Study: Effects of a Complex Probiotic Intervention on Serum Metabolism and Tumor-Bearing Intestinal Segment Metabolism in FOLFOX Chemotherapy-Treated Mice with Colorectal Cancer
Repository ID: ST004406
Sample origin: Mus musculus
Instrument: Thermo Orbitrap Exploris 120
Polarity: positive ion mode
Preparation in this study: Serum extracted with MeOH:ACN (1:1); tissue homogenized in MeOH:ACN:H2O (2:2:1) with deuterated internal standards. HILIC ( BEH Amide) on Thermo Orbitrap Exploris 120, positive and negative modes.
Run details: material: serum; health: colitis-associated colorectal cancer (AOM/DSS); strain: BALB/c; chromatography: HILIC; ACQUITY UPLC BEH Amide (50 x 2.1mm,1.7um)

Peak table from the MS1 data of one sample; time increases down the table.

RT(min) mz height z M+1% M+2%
0.47 337.235 5.6e5 - - -
0.47 756.595 5.5e5 - - -
0.47 118.086 4.0e5 - - -
0.47 277.105 4.0e5 - - -
0.47 265.180 4.0e5 - - -
0.47 345.134 4.0e5 - - -
0.47 90.186 2.9e5 - - -
0.47 89.738 1.9e5 - - -
0.47 851.638 1.7e5 - - -
0.48 701.559 2.5e6 1 44 -
0.48 283.175 1.3e6 - - -
0.48 280.263 9.9e5 - - -
0.48 398.290 9.6e5 - - -
0.48 86.096 9.2e5 - - -
0.48 298.274 8.3e5 - - -
0.48 714.550 3.8e5 - - -
0.48 575.467 2.6e5 - - -
0.48 426.358 2.5e5 - - -
0.48 135.044 2.2e5 - - -
0.48 90.297 1.6e5 - - -
0.49 335.221 4.9e5 - - -
0.49 90.521 3.0e5 - - -
0.49 822.596 2.8e5 - - -
0.49 675.543 2.7e5 - - -
0.49 120.065 2.6e5 - - -
0.49 800.548 1.8e5 - - -
0.50 718.581 1.9e6 - - -
0.50 327.201 1.3e6 - - -
0.50 130.086 9.9e5 - - -
0.50 732.612 9.6e5 1 32 -
0.50 757.625 7.2e5 - - -
0.50 185.128 5.7e5 - - -
0.50 720.589 4.7e5 - - -
0.50 864.586 3.8e5 - - -
0.50 226.159 3.6e5 - - -
0.50 786.677 3.1e5 - - -
0.50 296.135 3.0e5 - - -
0.50 561.487 3.0e5 - - -
0.50 759.482 2.4e5 - - -
0.50 104.071 2.3e5 - - -
0.51 716.566 2.6e6 - - -
0.51 344.189 2.2e6 - - -
0.51 188.967 1.0e6 - - -
0.51 251.128 8.6e5 - - -
0.51 140.002 7.0e5 - - -
0.51 559.471 3.6e5 - - -
0.51 181.028 3.5e5 - - -
0.52 87.512 2.6e6 - - -
0.52 84.397 2.3e6 - - -
0.52 900.683 1.9e6 - - -
0.52 86.060 1.2e6 - - -
0.52 111.055 8.0e5 - - -
0.52 747.609 6.7e5 - - -
0.52 371.227 6.1e5 - - -
0.52 736.575 5.8e5 - - -
0.52 140.118 3.4e5 - - -
0.52 165.051 2.3e5 - - -
0.53 92.509 2.7e6 - - -
0.53 90.957 2.1e6 - - -
0.53 878.570 2.0e6 - - -
0.53 880.718 1.3e6 - - -
0.53 842.604 9.8e5 - - -
0.53 840.588 9.6e5 1 70 -
0.54 866.660 2.6e6 1 67 -
0.54 88.290 2.6e6 - - -
0.54 802.573 1.8e6 - - -
0.54 91.181 1.6e6 - - -
0.54 87.842 1.4e6 - - -
0.55 764.559 1.8e6 1 41 -
0.55 842.662 1.6e6 - - -
0.55 828.685 1.3e6 - - -
0.55 520.331 1.2e6 - - -
0.55 88.514 1.1e6 - - -
0.55 202.652 9.5e5 - - -
0.57 88.510 2.3e6 - - -
0.57 801.656 1.8e6 1 68 -
0.57 85.399 1.6e6 - - -
0.57 742.612 7.9e5 - - -
0.58 90.403 1.8e6 - - -
0.58 88.958 1.7e6 - - -
0.58 774.636 1.7e6 - - -
0.58 90.515 8.5e5 - - -
0.59 87.736 2.0e6 - - -
0.59 86.728 1.5e6 - - -
0.59 196.652 1.2e6 - - -
0.60 85.955 1.5e6 - - -
0.60 193.098 9.7e5 - - -
0.60 757.591 9.5e5 - - -
0.60 777.607 8.9e5 - - -
0.60 82.957 7.4e5 - - -
0.60 189.894 7.1e5 - - -
0.60 196.903 5.2e5 - - -
0.61 84.733 2.6e6 - - -
0.61 86.728 2.2e6 - - -
0.61 189.645 1.9e6 2 36 -
0.61 189.767 1.7e6 - - -
0.61 84.062 1.6e6 - - -
0.61 716.556 1.5e6 - - -
0.61 759.404 1.4e6 - - -
0.61 88.503 1.1e6 - - -
0.61 766.533 9.7e5 - - -
0.61 564.360 8.8e5 - - -
0.61 86.840 7.7e5 - - -
0.62 726.538 2.7e6 1 60 -
0.62 771.064 2.1e6 - - -
0.62 754.537 1.2e6 - - -
0.62 778.537 1.0e6 - - -
0.62 81.395 9.1e5 - - -
0.62 189.639 8.9e5 - - -
0.62 81.842 8.4e5 - - -
0.62 84.173 8.3e5 - - -
0.62 82.729 7.4e5 - - -
0.63 702.537 2.2e6 - - -
0.64 718.537 1.3e6 1 43 -
0.64 1149.845 8.1e5 - - -
0.65 428.777 1.2e6 - - -
0.65 780.587 9.1e5 - - -
0.65 399.263 7.6e5 - - -
0.65 975.658 7.0e5 - - -
0.65 168.065 5.0e5 - - -
0.65 150.055 2.5e5 - - -
0.65 92.734 2.1e5 - - -
0.66 266.186 1.8e6 - - -
0.66 716.524 1.5e6 - - -
0.66 701.560 7.0e5 - - -
0.66 773.533 5.6e5 - - -
0.66 100.029 5.2e5 - - -
0.66 782.055 5.1e5 - - -
0.66 270.315 4.5e5 - - -
0.66 810.548 2.2e5 - - -
0.68 836.547 2.4e6 1 43 -
0.68 150.058 1.6e6 1 10 -
0.68 826.598 1.1e6 1 59 -
0.68 848.557 7.6e5 1 50 -
0.68 821.530 6.5e5 - - -
0.68 1174.852 5.6e5 - - -
0.68 828.553 4.0e5 - - -
0.68 97.076 3.1e5 - - -
0.68 797.626 3.1e5 - - -
0.68 870.653 3.0e5 - - -
0.68 501.304 2.4e5 - - -
0.68 200.034 2.2e5 - - -
0.68 344.228 1.8e5 - - -
0.68 91.618 1.7e5 - - -
0.68 265.180 1.7e5 - - -
0.68 811.564 1.6e5 - - -
0.69 86.060 2.1e6 - - -
0.69 802.592 1.5e6 1 59 -
0.69 86.096 1.1e6 - - -
0.69 842.624 8.8e5 1 56 -
0.69 99.055 8.4e5 - - -
0.69 122.081 6.5e5 - - -
0.69 866.625 6.4e5 1 70 -
0.69 799.671 5.9e5 - - -
0.69 864.572 5.5e5 - - -
0.69 170.079 5.3e5 - - -
0.69 844.528 4.4e5 1 58 -
0.69 793.554 4.4e5 - - -
0.69 796.075 4.3e5 - - -
0.69 429.373 3.7e5 - - -
0.69 331.190 3.2e5 - - -
0.69 104.107 3.2e5 - - -
0.69 159.008 2.8e5 - - -
0.69 242.284 2.7e5 - - -
0.69 258.279 2.2e5 - - -
0.70 274.274 6.7e5 - - -
0.70 279.083 6.6e5 - - -
0.70 881.504 4.5e5 - - -
0.70 116.071 4.1e5 - - -
0.70 72.081 3.5e5 - - -
0.70 161.044 2.9e5 - - -
0.70 101.071 2.0e5 - - -
0.70 318.300 1.8e5 - - -
0.71 158.060 8.3e5 - - -
0.71 281.172 2.8e5 - - -
0.71 252.159 2.8e5 - - -
0.71 805.620 2.1e5 - - -
0.71 249.185 2.0e5 - - -
0.72 500.304 6.2e5 - - -
0.72 411.322 2.9e5 - - -
0.72 784.502 2.6e5 1 52 -
0.72 113.071 2.4e5 - - -
0.72 517.331 2.3e5 - - -
0.72 147.055 2.1e5 - - -
0.72 300.290 1.9e5 - - -
0.72 175.050 1.9e5 - - -
0.72 223.169 1.8e5 - - -
0.72 844.637 1.4e5 - - -
0.72 199.108 1.3e5 - - -
0.72 503.410 1.1e5 - - -
0.73 226.180 2.2e6 1 15 -
0.73 244.191 2.1e6 1 14 -
0.73 178.071 1.0e6 - - -
0.73 191.081 7.4e5 - - -
0.73 902.576 5.9e5 - - -
0.73 198.185 5.1e5 - - -
0.73 180.175 4.5e5 - - -
0.73 99.092 4.4e5 - - -
0.73 85.076 3.5e5 - - -
0.73 771.486 3.1e5 - - -
0.73 174.079 3.0e5 - - -
0.73 511.303 2.8e5 - - -
0.73 234.149 2.7e5 - - -
0.73 143.034 2.4e5 - - -
0.73 208.133 2.3e5 - - -
0.73 122.071 2.3e5 - - -
0.73 282.146 2.0e5 - - -
0.73 920.587 2.0e5 1 47 -
0.73 482.293 1.8e5 - - -
0.73 464.283 1.7e5 - - -
0.73 135.044 1.6e5 - - -
0.73 878.575 1.4e5 - - -
0.73 185.071 1.2e5 - - -
0.73 600.468 1.2e5 - - -
0.73 179.064 9.5e4 - - -
0.74 230.248 2.3e6 1 15 -
0.74 175.087 1.2e6 - - -
0.74 171.092 1.1e6 1 14 -
0.74 108.056 9.0e5 - - -
0.74 272.186 7.0e5 - - -
0.74 171.149 7.0e5 - - -
0.74 207.076 5.8e5 - - -
0.74 266.173 5.4e5 - - -
0.74 286.101 5.3e5 - - -
0.74 246.133 4.8e5 - - -
0.74 167.093 4.7e5 - - -
0.74 146.060 4.4e5 - - -
0.74 140.082 3.3e5 - - -
0.74 191.023 3.1e5 - - -
0.74 219.076 3.0e5 - - -
0.74 84.044 2.8e5 - - -
0.74 130.050 2.3e5 - - -
0.74 475.283 2.2e5 - - -
0.74 337.274 1.6e5 - - -
0.74 234.076 1.6e5 - - -
0.74 228.196 1.5e5 - - -
0.74 854.556 1.5e5 - - -
0.74 96.044 1.5e5 - - -
0.74 289.248 1.5e5 - - -
0.74 144.102 1.4e5 - - -
0.74 309.123 1.3e5 - - -
0.74 353.232 1.3e5 - - -
0.74 283.190 1.1e5 - - -
0.75 130.086 5.3e5 - - -
0.75 148.060 4.5e5 - - -
0.75 509.288 4.2e5 1 23 -
0.75 767.541 3.8e5 - - -
0.75 154.053 3.5e5 - - -
0.75 137.071 3.0e5 - - -
0.75 570.457 2.6e5 1 40 -
0.75 491.277 2.5e5 - - -
0.75 149.071 2.1e5 - - -
0.75 251.103 1.9e5 - - -
0.75 242.113 1.8e5 - - -
0.75 162.055 1.7e5 - - -
0.75 521.420 1.2e5 - - -
0.75 137.046 1.1e5 - - -
0.75 628.538 1.1e5 - - -
0.75 814.536 1.0e5 - - -
0.76 776.580 1.8e6 1 47 -
0.76 125.071 5.8e5 - - -
0.76 172.087 5.7e5 - - -
0.76 130.065 3.8e5 - - -
0.76 307.108 2.9e5 - - -
0.76 85.028 2.8e5 - - -
0.76 865.529 2.3e5 - - -
0.76 157.076 2.0e5 - - -
0.76 409.307 1.8e5 - - -
0.76 909.534 1.7e5 1 65 -
0.76 291.113 1.5e5 - - -
0.76 162.076 1.4e5 - - -
0.76 153.058 1.2e5 - - -
0.76 112.059 1.1e5 - - -
0.76 141.102 1.1e5 - - -
0.76 577.482 1.0e5 - - -
0.78 186.221 9.9e5 1 15 -
0.78 144.982 8.9e5 - - -
0.78 170.071 5.0e5 - - -
0.78 140.118 4.5e5 - - -
0.78 146.980 4.3e5 - - -
0.78 242.175 3.5e5 - - -
0.78 167.081 3.5e5 - - -
0.78 181.097 3.0e5 - - -
0.78 189.066 2.9e5 - - -
0.78 385.306 2.7e5 - - -
0.78 245.095 2.7e5 - - -
0.78 533.287 1.6e5 - - -
0.78 166.050 1.3e5 - - -
0.78 522.286 1.3e5 - - -
0.78 114.055 1.2e5 - - -
0.78 452.395 1.0e5 - - -
0.78 320.103 9.7e4 - - -
0.78 97.028 8.7e4 - - -
0.79 88.076 1.4e6 - - -
0.79 774.563 9.1e5 1 52 -
0.79 221.092 6.4e5 - - -
0.79 204.065 3.5e5 - - -
0.79 903.580 2.7e5 - - -
0.79 306.124 2.5e5 - - -
0.79 790.558 1.9e5 - - -
0.79 772.494 1.9e5 - - -
0.79 678.470 1.7e5 - - -
0.79 822.644 1.0e5 - - -
0.79 195.123 8.6e4 - - -
0.80 192.048 7.1e5 - - -
0.80 770.483 6.1e5 - - -
0.80 209.074 4.5e5 - - -
0.80 339.214 2.8e5 - - -
0.80 493.293 2.4e5 - - -
0.80 232.118 2.3e5 - - -
0.80 186.066 2.2e5 - - -
0.80 524.371 2.1e5 - - -
0.80 372.274 1.8e5 - - -
0.80 282.120 1.7e5 - - -
0.80 176.070 1.6e5 - - -
0.80 289.031 1.6e5 - - -
0.80 146.081 1.3e5 - - -
0.80 129.102 1.2e5 - - -
0.80 72.044 1.2e5 - - -
0.80 355.188 1.2e5 - - -
0.80 124.087 1.0e5 - - -
0.81 447.311 2.9e5 - - -
0.81 308.139 2.2e5 - - -
0.81 319.227 1.1e5 - - -
0.81 465.285 1.1e5 - - -
0.81 118.069 7.4e4 - - -
0.82 177.066 4.8e5 - - -
0.82 173.067 1.8e5 - - -
0.83 786.637 2.8e5 - - -
0.83 386.161 9.8e4 - - -
0.83 561.488 7.4e4 - - -
0.83 351.216 7.0e4 - - -
0.84 750.563 2.8e5 1 45 -
0.84 519.404 2.3e5 - - -
0.84 126.055 1.4e5 - - -
0.84 235.119 1.4e5 - - -
0.84 301.216 1.1e5 - - -
0.84 113.107 7.9e4 - - -
0.85 175.083 1.4e6 - - -
0.85 197.064 1.4e6 - - -
0.85 103.050 5.8e5 - - -
0.85 237.149 4.6e5 - - -
0.85 213.039 3.9e5 - - -
0.85 115.050 2.2e5 - - -
0.85 180.088 1.9e5 - - -
0.85 85.040 1.9e5 - - -
0.85 289.183 1.5e5 - - -
0.85 351.178 1.2e5 - - -
0.85 333.206 1.1e5 - - -
0.85 377.230 1.1e5 - - -
0.85 132.987 1.0e5 - - -
0.85 152.071 9.2e4 - - -
0.85 230.092 9.2e4 - - -
0.85 279.232 9.1e4 - - -
0.85 188.201 8.7e4 - - -
0.85 257.059 8.6e4 - - -
0.85 148.961 7.0e4 - - -
0.85 88.112 6.9e4 - - -
0.85 352.129 6.7e4 - - -
0.86 209.023 1.7e5 - - -
0.88 246.170 1.6e5 - - -
0.88 829.680 1.2e5 - - -
0.88 172.153 7.5e4 - - -
0.88 803.631 6.0e4 - - -
0.89 239.164 2.0e5 - - -
0.89 311.184 1.6e5 - - -
0.89 174.066 1.3e5 - - -
0.89 227.994 1.2e5 - - -
0.89 88.039 1.1e5 - - -
0.89 148.072 1.1e5 - - -
0.89 238.155 9.3e4 - - -
0.89 202.217 8.6e4 - - -
0.89 326.080 7.3e4 - - -
0.89 280.163 6.8e4 - - -
0.89 527.435 6.6e4 - - -
0.89 193.046 6.6e4 - - -
0.89 199.108 6.5e4 - - -
0.90 213.059 8.0e5 1 11 -
0.90 229.033 3.4e5 - - -
0.90 293.113 2.9e5 - - -
0.90 191.077 2.5e5 - - -
0.90 601.277 1.1e5 - - -
0.90 544.340 9.5e4 - - -
0.90 303.124 8.9e4 - - -
0.90 759.223 7.8e4 - - -
0.90 161.071 6.8e4 - - -
0.91 393.225 3.1e5 - - -
0.91 329.140 2.9e5 - - -
0.91 300.253 2.1e5 - - -
0.91 390.156 2.0e5 - - -
0.91 531.270 1.7e5 - - -
0.91 143.082 1.4e5 - - -
0.91 850.571 8.9e4 - - -
0.91 357.134 8.4e4 - - -
0.91 391.209 8.1e4 - - -
0.91 619.287 7.7e4 - - -
0.91 407.183 7.7e4 - - -
0.91 722.566 7.7e4 - - -
0.91 641.270 6.9e4 - - -
0.91 89.843 5.8e4 - - -
